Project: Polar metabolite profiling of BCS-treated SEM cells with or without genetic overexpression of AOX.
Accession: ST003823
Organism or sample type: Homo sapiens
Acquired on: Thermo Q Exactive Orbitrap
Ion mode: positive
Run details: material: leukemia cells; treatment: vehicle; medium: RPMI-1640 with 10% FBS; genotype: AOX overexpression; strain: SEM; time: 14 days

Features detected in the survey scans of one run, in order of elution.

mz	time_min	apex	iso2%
235.092	10.41	1.1e5	-
414.075	10.41	7.2e4	-
262.150	10.41	4.8e4	-
133.086	10.41	3.8e4	-
209.003	10.43	1.4e5	-
252.992	10.43	7.4e4	-
347.165	10.43	5.7e4	-
204.050	10.43	4.4e4	-
363.051	10.43	3.9e4	-
187.071	10.46	7.3e4	-
204.134	10.46	5.7e4	-
79.021	10.46	3.9e4	-
349.052	10.48	5.3e4	-
268.102	10.48	4.5e4	-
137.045	10.48	4.4e4	-
144.982	10.51	3.0e5	-
142.026	10.51	6.3e4	-
181.008	10.51	4.2e4	-
390.062	10.54	2.3e5	-
232.140	10.54	1.6e5	-
332.059	10.54	1.3e5	-
221.003	10.54	4.4e4	-
243.964	10.54	4.4e4	-
221.076	10.56	2.2e5	-
146.165	10.56	1.5e5	-
130.122	10.56	4.2e4	-
368.080	10.59	1.1e5	-
351.073	10.59	4.5e4	-
127.075	10.59	4.0e4	-
129.138	10.59	3.9e4	-
262.102	10.61	1.4e5	-
527.157	10.61	5.1e4	-
164.091	10.61	4.0e4	-
333.064	10.61	4.0e4	-
245.112	10.64	1.3e5	-
244.066	10.64	9.8e4	-
307.025	10.64	7.7e4	-
385.001	10.64	7.4e4	-
285.092	10.64	7.4e4	-
164.084	10.64	7.1e4	-
318.078	10.64	5.0e4	-
309.039	10.64	4.7e4	-
252.049	10.64	4.4e4	-
234.076	10.66	3.5e5	-
335.072	10.66	3.2e5	-
270.147	10.66	1.8e5	-
475.093	10.66	1.3e5	-
261.120	10.66	1.0e5	-
319.159	10.66	1.0e5	-
354.037	10.66	8.6e4	-
170.057	10.66	8.0e4	-
868.130	10.66	7.6e4	-
387.069	10.66	6.8e4	-
297.002	10.66	5.8e4	-
319.062	10.66	4.4e4	-
260.043	10.66	4.2e4	-
339.101	10.66	4.2e4	-
232.042	10.69	6.1e5	-
281.029	10.69	4.0e5	-
214.032	10.69	2.2e5	-
248.087	10.69	2.2e5	-
383.114	10.69	1.4e5	-
391.099	10.69	1.3e5	-
233.026	10.69	1.0e5	-
357.054	10.69	9.7e4	-
250.050	10.69	8.8e4	-
283.018	10.69	6.9e4	-
110.071	10.69	6.8e4	-
246.000	10.69	6.7e4	-
243.026	10.69	6.6e4	-
301.015	10.69	6.5e4	-
245.056	10.69	6.1e4	-
402.031	10.69	5.9e4	-
184.084	10.69	5.3e4	-
386.144	10.69	5.3e4	-
219.026	10.69	5.3e4	-
198.097	10.69	4.4e4	-
290.145	10.71	3.4e5	-
230.026	10.71	2.3e5	-
184.081	10.71	1.3e5	-
160.075	10.71	1.1e5	-
164.128	10.71	1.1e5	-
225.070	10.71	9.3e4	-
338.075	10.71	8.9e4	-
347.056	10.71	8.1e4	-
134.027	10.71	7.8e4	-
245.026	10.71	6.2e4	-
364.097	10.71	5.8e4	-
160.060	10.71	5.6e4	-
337.060	10.71	5.6e4	-
386.990	10.71	4.4e4	-
299.036	10.74	3.6e5	-
184.048	10.74	2.4e5	-
369.051	10.74	1.6e5	-
262.139	10.74	1.5e5	-
329.059	10.74	4.2e4	-
347.070	10.76	1.3e5	-
315.010	10.76	1.1e5	-
273.071	10.76	4.8e4	-
304.160	10.79	9.3e4	-
